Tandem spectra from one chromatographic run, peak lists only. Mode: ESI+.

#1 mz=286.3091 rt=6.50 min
strong (>30%): 286.3112
medium (5-30%): 103.0766 160.8962 174.9916 182.8286 200.1705 223.0433 256.8366 267.2849 272.1684
weak (<5%): 168.1588 236.7454 246.8967

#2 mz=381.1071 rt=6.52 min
strong (>30%): 243.9438 258.0020 270.2115 297.2394 298.2433 299.2412 340.1718 343.3140 365.1277 377.2484 379.3465
medium (5-30%): 343.2274 379.1798 379.2263

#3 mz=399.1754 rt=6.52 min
strong (>30%): 399.1777
medium (5-30%): 96.0794 103.9482 163.0771 195.0809 275.9706 282.2851 283.2671 361.3193 362.1180 379.1915 383.4550
weak (<5%): 158.1010 366.4409

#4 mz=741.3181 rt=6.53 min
strong (>30%): 399.1774
medium (5-30%): 84.8717 94.8834 135.0423 189.0542 227.1280 233.1181 275.1942 311.9305 365.1352 391.9670 398.8573 400.1829 401.1801 516.7382 644.5024 738.9161 739.4355

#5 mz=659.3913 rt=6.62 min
strong (>30%): 175.1126 221.1952 226.9571 251.1271 261.9879 295.1935 319.2205 333.1676 365.1049 365.1315 444.2078 497.7953 583.8031 588.3516 641.4391 642.5688 657.1455 659.3972

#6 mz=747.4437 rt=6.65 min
strong (>30%): 303.2042 324.9501 364.9106 374.3543 441.2507 443.2095 500.3514 559.3177 585.6506 601.8583 608.0509 613.2397 651.0213 656.3746 683.3869 694.4146 702.9478 747.4378

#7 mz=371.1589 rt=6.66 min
strong (>30%): 371.1614
medium (5-30%): 109.0936 116.0681 177.1652 219.2077 253.9930 255.1330 256.0622 307.2592 310.2634 334.1172 338.0977 338.3429 341.7047 369.1552 369.2230 369.2776 369.3044

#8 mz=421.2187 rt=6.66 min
strong (>30%): 114.9749 243.1334 300.1385 309.2021 325.1517 341.2668 342.2679 383.7400 391.1010 395.9297 403.2822 421.2183
medium (5-30%): 126.0988 281.1730 296.2274 311.2247 342.1096 372.2631

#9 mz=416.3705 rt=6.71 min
strong (>30%): 297.2748 416.3705
medium (5-30%): 91.1138 113.0514 119.0826 177.1992 261.9037 298.2819 331.3024 333.1380 334.1451 355.1484 368.1073 369.1508 370.1607 376.1932 379.1909 396.9914

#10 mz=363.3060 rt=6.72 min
strong (>30%): 96.0832 135.1136 227.1217 236.0442 265.1281 314.6745 319.1530 329.9417 337.9285 344.2509 346.1887 361.2091
medium (5-30%): 256.1507 286.7868 306.2162 330.0248 336.0943

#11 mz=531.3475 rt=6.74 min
strong (>30%): 135.0535 194.1118 257.1393 283.0645 285.2487 299.1973 332.1979 343.2510 389.1817 466.2709 485.8815 487.2249 493.0147 505.8199 513.3590 515.3632 529.3029 529.6438

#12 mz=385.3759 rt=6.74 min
strong (>30%): 310.2207 324.3244 334.6584 385.3764
medium (5-30%): 213.1295 307.0981 317.2076 325.3333 339.1774 343.1736 347.3637 366.1549 382.3603 382.6795 383.1351 383.1854 383.2209 383.2520

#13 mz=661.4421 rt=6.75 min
strong (>30%): 177.1332 245.1389 313.1973 366.0676 372.0553 393.2053 460.8292 566.0032 584.2792 619.4085 629.3532 659.3666 659.4740 661.4428
medium (5-30%): 91.0531 289.1955 513.0304 553.3146

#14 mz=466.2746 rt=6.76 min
strong (>30%): 212.1284 251.1428 253.1307 301.1424 370.0655 383.1706 385.2812 463.2771 463.7699 464.2855
medium (5-30%): 205.0915 230.1344 280.1990 373.2810 384.2667 406.2577 425.1374 440.1731

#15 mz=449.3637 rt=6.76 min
strong (>30%): 149.0960 173.1062 273.1213 299.1425 375.7962 389.2214 391.1990 401.9478 402.1833 406.1807 446.2264 449.3688
medium (5-30%): 132.9822 323.2341 337.0990 359.2490 365.1391 447.2710

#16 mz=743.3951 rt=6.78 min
strong (>30%): 483.3669 484.3693
medium (5-30%): 227.1191 289.1956 313.2644 403.2060 423.2479 451.1310 526.8816 565.3739 660.8090 672.3864 693.1678 721.9777 724.2845 726.4126 740.2697 741.4289

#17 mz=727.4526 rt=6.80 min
strong (>30%): 727.4620
medium (5-30%): 97.0593 127.0346 141.0516 200.0971 214.1275 217.0967 244.1241 303.1489 315.1799 316.1736 392.2112 436.2191 479.2406 539.3439 603.3239 642.3588 655.3604

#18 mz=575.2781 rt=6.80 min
strong (>30%): 575.2782
medium (5-30%): 122.1209 142.9085 175.8218 177.0379 195.0503 239.0815 268.1412 313.2078 376.7961 430.3321 455.3382 471.3132 541.3426 541.8475 554.8318 555.3054 573.2554

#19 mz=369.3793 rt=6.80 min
strong (>30%): 91.0531 161.1309 164.1540 179.1761 189.1663 225.1944 238.1438 265.2451 307.1615 309.0512 311.6915 324.3274 326.3331 327.1894 367.1250 367.2364
medium (5-30%): 241.9335 367.1910

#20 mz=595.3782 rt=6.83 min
strong (>30%): 199.1184 517.3730 595.3787
medium (5-30%): 171.0565 184.1035 230.1192 267.1674 284.1909 287.1512 316.2336 353.2308 489.8778 518.3732 551.3771 570.4246 589.3750 592.0937 593.8239

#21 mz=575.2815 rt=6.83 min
strong (>30%): 221.1328 335.2376 365.1350 493.1740 549.2760 554.3207 575.2772
medium (5-30%): 134.0838 176.1042 181.7830 286.0056 352.8718 353.0475 495.3837 496.3659 496.3965 522.3269 540.3148

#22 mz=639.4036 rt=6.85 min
strong (>30%): 639.4092
medium (5-30%): 127.0391 138.0679 143.9382 144.0385 159.1186 171.0623 188.0566 243.1237 413.9471 470.1085 550.8214 553.2968 554.3397 561.3952 568.3068 601.3852 636.4834

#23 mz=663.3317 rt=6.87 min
strong (>30%): 663.3409
medium (5-30%): 111.0480 129.1023 144.9405 239.0785 274.8081 284.1173 414.1984 500.3413 512.3276 532.3229 543.3917 545.3885 552.4812 560.3779 583.4025 644.6492 661.4563

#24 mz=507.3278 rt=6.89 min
strong (>30%): 507.3265
medium (5-30%): 171.0592 173.0433 240.8851 243.1175 257.2479 285.0841 291.7394 309.2891 361.4062 368.2451 381.0578 385.2303 439.5134 475.7959 486.1626 493.0901 505.4297

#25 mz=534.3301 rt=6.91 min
strong (>30%): 161.9657 247.0966 296.3297 351.1019 404.2334 405.2384 422.1427 426.2994 435.5085 447.1824 485.9871 489.1733 497.7994 510.2620 523.3328 523.8474 532.3879 534.3337

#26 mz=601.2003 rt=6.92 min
strong (>30%): 601.2047
medium (5-30%): 121.9076 159.9708 197.1463 198.0555 222.2353 276.9898 283.1150 293.1690 323.2340 345.2343 351.2400 388.7110 391.2461 454.3534 495.3291 595.1344 599.3856

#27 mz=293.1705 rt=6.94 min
strong (>30%): 293.1700
medium (5-30%): 99.0460 161.1387 171.1375 181.0420 211.9808 291.2262
weak (<5%): 115.0667 185.8823

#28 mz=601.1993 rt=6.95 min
strong (>30%): 601.2076
medium (5-30%): 105.0387 227.1192 233.0788 272.1750 283.1923 326.8981 383.4592 420.9009 452.8787 454.1291 477.2476 492.1189 525.8589 571.2957 572.9666 580.3940 598.8698

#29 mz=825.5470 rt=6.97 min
strong (>30%): 825.5530
medium (5-30%): 142.0438 177.1068 225.1109 251.0388 303.1145 320.8020 428.1881 428.2787 511.3235 528.8662 563.2747 622.8296 629.3535 643.4320 753.5035 809.0657 823.5299

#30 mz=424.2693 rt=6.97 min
strong (>30%): 424.2667
medium (5-30%): 104.0010 139.0543 183.1409 209.1216 231.0663 232.1286 243.1518 288.9283 347.1342 366.7231 385.1691 406.3213 408.2774 414.2673 414.2936 421.2684 422.3189

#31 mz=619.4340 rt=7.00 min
strong (>30%): 619.4312
medium (5-30%): 105.0692 119.0871 211.9458 351.2325 379.9863 393.3157 400.8831 423.3336 434.8277 509.1219 518.5403 541.8104 584.8083 598.3336 616.4727 617.3179 617.4119

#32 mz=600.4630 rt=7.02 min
strong (>30%): 252.1691 266.1558 267.1548 355.2166 499.4977 583.4409 584.4427 598.4510
medium (5-30%): 221.1361 258.2612 263.1168 301.2714 405.3350 415.2524 416.2588 466.3706 561.3680 583.5630

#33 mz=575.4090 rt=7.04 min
strong (>30%): 575.4089
medium (5-30%): 119.8379 148.0168 219.1255 231.0931 277.0932 292.0292 365.2311 385.3133 408.9259 419.2290 432.2179 440.0655 476.9961 478.7626 491.3693 541.6218 541.8395

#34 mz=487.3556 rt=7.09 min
strong (>30%): 487.3604
medium (5-30%): 116.9876 173.0880 245.8752 287.1011 300.0696 339.1745 347.9879 351.7629 377.3029 389.2414 430.9068 434.8615 437.8549 439.3513 447.2884 482.8995 483.3676

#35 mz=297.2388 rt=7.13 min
strong (>30%): 297.2404
medium (5-30%): 111.1152 132.0453 146.8759 147.1197 211.1991 212.0475 212.1373 237.1775 239.2325 257.2355
weak (<5%): 175.1470 177.0884 179.9444 193.8793 237.2173 276.2652 287.0403

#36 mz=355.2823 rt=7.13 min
strong (>30%): 355.2836
medium (5-30%): 101.0447 195.9276 235.0947 272.8749 311.2703 313.2892 329.7436 331.3089 353.1675 353.3623 353.7552

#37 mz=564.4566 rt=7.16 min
strong (>30%): 92.9509 112.9925 203.1016 218.1543 226.9516 255.2191 263.1365 267.1259 270.2836 277.2158 315.1842 321.2019 346.8864 454.1594 521.1827 531.3141 539.3267 562.3926

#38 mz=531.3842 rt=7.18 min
strong (>30%): 531.3864
medium (5-30%): 112.9566 187.1465 211.9984 243.1864 305.1802 331.8326 339.8459 387.2221 391.3061 396.3341 399.1802 417.1248 422.1805 465.2758 509.2965 516.8026 526.4028

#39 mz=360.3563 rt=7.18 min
strong (>30%): 360.3598
medium (5-30%): 91.0571 225.0127 255.2128 281.2433 285.1957 309.0379 317.2086 341.2563
weak (<5%): 160.9418

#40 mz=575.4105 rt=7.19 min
strong (>30%): 575.4147
medium (5-30%): 175.1446 205.1204 210.1132 298.3450 339.0172 362.9297 366.1445 398.1469 481.3091 481.6542 492.0180 520.2652 528.2676 558.9663 561.0104 563.6345 573.3104

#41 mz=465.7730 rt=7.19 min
strong (>30%): 253.1977 381.2919 401.3463 448.1904 449.2862 463.2883 465.7718
medium (5-30%): 217.1441 284.1581 300.0491 325.7696 351.2557 374.2052 385.2898 405.2955 446.3169 447.3140 463.8173

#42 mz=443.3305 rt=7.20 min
strong (>30%): 443.3352
medium (5-30%): 154.9562 158.9607 173.0881 235.1375 255.2348 281.0196 340.1503 341.1054 383.1945 385.1880 386.1847 397.2973 399.3788 408.2577 425.3309 441.1813 441.3232

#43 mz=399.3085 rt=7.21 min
strong (>30%): 399.3065
medium (5-30%): 186.8035 273.1085 283.2661 284.8327 288.2084 307.3814 311.2835 311.3126 322.1941 335.3185 339.2626 340.2825 361.2214 361.7626 363.1878 397.1743 397.6864

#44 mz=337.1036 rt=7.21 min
strong (>30%): 337.1040
medium (5-30%): 143.0753 192.1650 204.0783 233.0060 285.2258 319.2961 320.3034 335.1254

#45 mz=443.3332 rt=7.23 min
strong (>30%): 443.3331
medium (5-30%): 95.0289 127.0526 132.1436 251.9479 288.9114 325.3130 350.8487 366.8489 374.9057 400.8236 402.3392 404.0417 405.9724 437.7381 441.1844 441.3600
weak (<5%): 432.8878

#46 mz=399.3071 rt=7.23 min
strong (>30%): 399.3077
medium (5-30%): 105.9382 217.0295 245.2856 278.8515 294.1106 301.2048 312.2999 336.3322 352.3864 352.8199 360.7976 369.1971 383.2994 397.0946 397.2612
weak (<5%): 198.7706 285.1785

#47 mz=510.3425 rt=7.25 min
strong (>30%): 311.2996 481.3218 510.3415
medium (5-30%): 135.1162 158.8904 278.0114 301.1704 306.8965 313.2998 415.2323 425.7496 430.3898 433.1739 449.7880 453.3195 472.3428 485.3650 498.2177

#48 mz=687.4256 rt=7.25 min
strong (>30%): 125.0950 277.2089 356.9068 385.1879 397.2195 445.2365 463.2726 466.3278 482.8382 567.3257 575.7573 609.3436 679.9222 685.3876 685.4293 685.4675 687.4185
medium (5-30%): 453.8282

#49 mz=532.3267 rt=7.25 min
strong (>30%): 135.0653 213.1183 218.9161 350.1894 358.1902 404.2420 467.7558 467.7860 487.1381 530.1856 530.3080 532.3300
medium (5-30%): 200.9082 264.1575 311.2969 365.1395 399.2514 527.8784

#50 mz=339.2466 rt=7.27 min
strong (>30%): 198.1957 210.9850 337.1046 337.2781 339.2442
medium (5-30%): 76.8943 256.7440 274.7322 285.2658 337.1977

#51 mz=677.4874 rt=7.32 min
strong (>30%): 121.0325 178.9552 288.9317 300.9044 365.1317 384.2430 388.2457 418.3324 436.3276 493.3603 497.3471 617.7092 642.3572 654.8264 658.4475 674.5093 675.3729 675.4213

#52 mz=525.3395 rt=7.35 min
strong (>30%): 525.3459
medium (5-30%): 173.1349 239.1861 248.0487 277.1356 294.2059 316.0533 403.2336 409.1584 438.3334 441.2552 442.1461 451.3293 506.2993 510.4009 522.5864 523.3542 523.3894

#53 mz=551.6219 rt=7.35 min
strong (>30%): 197.9715 282.2082 296.3160 298.3409 299.3460 336.9089 343.0706 354.8225 383.1978 427.2082 428.2125 478.2216 493.0107 526.9954 547.4073 549.3882 549.4675 551.6298

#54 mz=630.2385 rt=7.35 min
strong (>30%): 124.9925 185.1231 263.1230 270.9939 288.9247 302.2071 331.1905 356.9101 405.2024 409.1342 427.2115 430.8979 434.2800 503.3479 519.3474 560.2739 613.5013 630.2307

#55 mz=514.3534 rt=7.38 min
strong (>30%): 235.9646 236.0594 244.1641 262.1935 273.1799 302.1994 331.2357 362.8600 436.3098 445.8821 447.2954 448.3164 454.6879 511.2728 511.3403 511.8490 512.3759 514.3495

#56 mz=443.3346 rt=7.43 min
strong (>30%): 443.3365
medium (5-30%): 147.0667 226.9574 245.2204 252.2515 279.1077 295.1905 306.2171 331.1838 366.2396 373.2701 411.3602 441.2978
weak (<5%): 173.2007 254.9806

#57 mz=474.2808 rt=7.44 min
strong (>30%): 133.0674 134.9983 153.0125 204.1068 280.1561 292.1243 384.2433 417.3238 425.1053 451.2414 471.3290 472.2997
medium (5-30%): 113.1216 236.0510 409.1535 427.1328

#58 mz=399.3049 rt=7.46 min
strong (>30%): 129.1636 384.4659 395.2966 397.1389 397.2737 397.3729

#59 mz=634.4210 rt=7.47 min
strong (>30%): 158.9684 197.0768 226.9515 235.0858 312.9338 355.0971 381.2815 423.3346 545.3569 564.9205 574.7792 580.5051 582.7515 591.5627 625.9489 631.8885 632.2138 634.4296

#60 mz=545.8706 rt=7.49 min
strong (>30%): 197.1102 243.1210 254.2787 327.0315 353.2802 362.8878 389.2494 411.1987 414.8675 450.7806 451.7911 503.5095 517.1824 537.3744 537.7791 543.3320 544.1348 544.2927

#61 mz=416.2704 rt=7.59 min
strong (>30%): 416.2709
medium (5-30%): 177.1624 210.1127 222.2442 253.2098 295.1865 296.1962 307.1647 313.2114 315.1446 318.2069 354.2791 376.2285 389.7398 401.3654 405.2841 413.7932 414.2873

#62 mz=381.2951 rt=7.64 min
strong (>30%): 381.2918
medium (5-30%): 181.0485 243.9405 273.9902 311.1821 361.2018 379.2920
weak (<5%): 228.1639 317.1758

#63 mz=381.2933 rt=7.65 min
strong (>30%): 381.2979
medium (5-30%): 89.0003 147.9462 204.1120 244.9331 270.3127 295.2000 332.1580 340.2082 379.2570 379.2917
weak (<5%): 182.7906

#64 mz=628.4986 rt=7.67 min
strong (>30%): 81.0918 285.2825 606.6828 611.4448 611.4781 612.3336 612.4642 628.5037
medium (5-30%): 90.9753 133.0809 226.9480 265.1634 288.9315 314.9574 353.2422 415.2500 500.8460 545.3976

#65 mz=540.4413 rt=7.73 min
strong (>30%): 133.0879 307.1927 309.0444 327.1931 327.2364 523.4189 525.4268 538.2493
medium (5-30%): 117.0931 143.1442 177.1090 323.1197 328.2200 347.7129 378.7538 451.7652 479.2844 497.3824

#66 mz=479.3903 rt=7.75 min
strong (>30%): 134.0861 159.0784 177.1088 226.9449 281.1291 283.1719 283.2690 286.2918 286.7702 288.9212 305.1864 330.3072 411.3028 435.3547 436.1317 440.3315 463.0106 477.2165

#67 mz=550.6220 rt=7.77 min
strong (>30%): 298.3495 550.6255
medium (5-30%): 81.0432 92.8873 201.7983 223.1232 240.1380 289.6862 298.9529 300.3104 328.3927 337.1060 360.9597 485.2237 512.9669 530.6200 547.8301 547.9931

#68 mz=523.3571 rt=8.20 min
strong (>30%): 523.3606
medium (5-30%): 171.0309 173.2139 252.8842 295.3000 339.2701 339.2957 381.2871 382.2991 382.4392 452.2938 452.7994 453.7946 496.3362 514.6511 520.3446 521.3436 521.4052

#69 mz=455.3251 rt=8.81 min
strong (>30%): 133.0856 143.1038 210.1158 221.1450 318.6952 320.8841 329.1843 329.6847 330.6984 336.2592 360.3214 377.1868 413.2669 414.2698 423.2931 445.8371 453.3063 455.3245

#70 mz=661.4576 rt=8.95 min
strong (>30%): 180.9657 191.9386 294.9474 388.8408 456.8249 526.8359 619.4169 638.1118 661.4603
medium (5-30%): 148.9382 156.0730 184.8944 252.8807 324.3302 500.0761 583.3321 612.0483 659.5112

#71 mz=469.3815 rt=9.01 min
strong (>30%): 469.3832
medium (5-30%): 112.8949 155.0575 187.9009 226.9539 251.9476 294.9299 326.2286 332.8259 369.4184 384.2424 466.5133 466.8213 467.3116 467.4924
weak (<5%): 183.2295 268.1149 427.3396

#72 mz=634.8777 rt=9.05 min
strong (>30%): 226.9508 362.9328
medium (5-30%): 158.9667 165.1653 310.2981 338.3791 350.1964 364.9375 430.8401 499.9155 563.3622 587.6275 609.4116 631.1719 632.3176 633.0735 633.1736 633.3539

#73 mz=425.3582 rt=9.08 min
strong (>30%): 425.3589
weak (<5%): 121.0960 186.9176 253.2354 257.2482 268.9698 277.2485 290.1645 312.1100 328.8911 343.9045 351.2142 352.1510 358.2917 358.9249 367.3599 379.0290 382.3414

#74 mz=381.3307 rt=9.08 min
strong (>30%): 381.3324
medium (5-30%): 90.9753 137.8856 228.1010 241.0028 242.9347 243.9377 245.0300 261.8012 266.8881 271.2694 295.8094 300.9043 313.1623 340.2161 359.4303 366.9252 379.3196

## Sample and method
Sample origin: Homo sapiens
Instrument: maXis
Run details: method: electrospray ionization (positive), C18 reverse phase, maXis Impact; clinical group: healthy; material: skin swab; extract: ethanol-water (1:1)
Dataset: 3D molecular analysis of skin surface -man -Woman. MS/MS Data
